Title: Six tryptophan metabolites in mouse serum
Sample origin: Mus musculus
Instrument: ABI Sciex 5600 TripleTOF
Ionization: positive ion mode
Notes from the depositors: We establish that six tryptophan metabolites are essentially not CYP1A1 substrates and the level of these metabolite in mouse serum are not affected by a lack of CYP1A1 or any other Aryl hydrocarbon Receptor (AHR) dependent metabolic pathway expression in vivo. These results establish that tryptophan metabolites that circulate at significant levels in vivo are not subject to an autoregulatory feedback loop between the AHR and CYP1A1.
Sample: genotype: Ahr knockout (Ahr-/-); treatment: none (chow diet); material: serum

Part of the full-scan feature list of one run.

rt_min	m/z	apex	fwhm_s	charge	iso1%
15.54	832.5745	7.8e2	13	-	-
15.54	854.6328	7.6e2	23	-	-
15.54	391.8341	7.1e2	21	-	-
15.54	826.6248	6.5e2	52	-	-
15.54	606.3916	6.5e2	28	-	-
15.54	426.2854	6.4e2	54	-	-
15.54	814.5600	6.2e2	16	-	-
15.54	840.5682	6.1e2	47	-	-
15.54	708.5091	5.9e2	21	-	-
15.54	728.5571	5.8e2	23	-	-
15.54	435.2742	5.7e2	28	2	78
15.54	627.5326	5.7e2	57	-	-
15.54	646.4082	5.4e2	21	-	-
15.54	731.5768	5.2e2	62	-	-
15.54	467.3724	4.8e2	34	-	-
15.54	310.3104	4.8e2	16	-	-
15.54	577.5179	4.1e2	62	-	-
15.54	397.8344	3.7e2	26	-	-
15.54	85.9404	3.1e2	31	-	-
15.58	941.7035	5.3e2	57	-	-
15.58	615.4935	5.2e2	44	-	-
15.58	339.2888	4.7e2	75	-	-
15.58	902.5423	4.4e2	16	-	-
15.58	698.9708	3.7e2	23	2	132
15.58	417.7493	3.4e2	23	-	-
15.58	682.4454	3.0e2	26	-	-
15.58	217.1044	2.8e2	13	-	-
15.58	794.0392	2.1e2	18	-	-
15.58	97.9996	2.1e2	21	-	-
15.63	570.2808	1.2e3	31	1	59
15.63	676.4179	9.2e2	16	-	-
15.63	353.1596	6.6e2	52	-	-
15.63	828.6322	6.4e2	36	-	-
15.63	677.4569	6.0e2	28	-	-
15.63	676.9639	4.9e2	16	-	-
15.63	551.5001	4.8e2	28	-	-
15.63	927.7199	4.8e2	41	-	-
15.63	421.7674	4.8e2	18	2	62
15.63	756.5821	4.4e2	60	-	-
15.63	838.5570	4.2e2	16	1	74
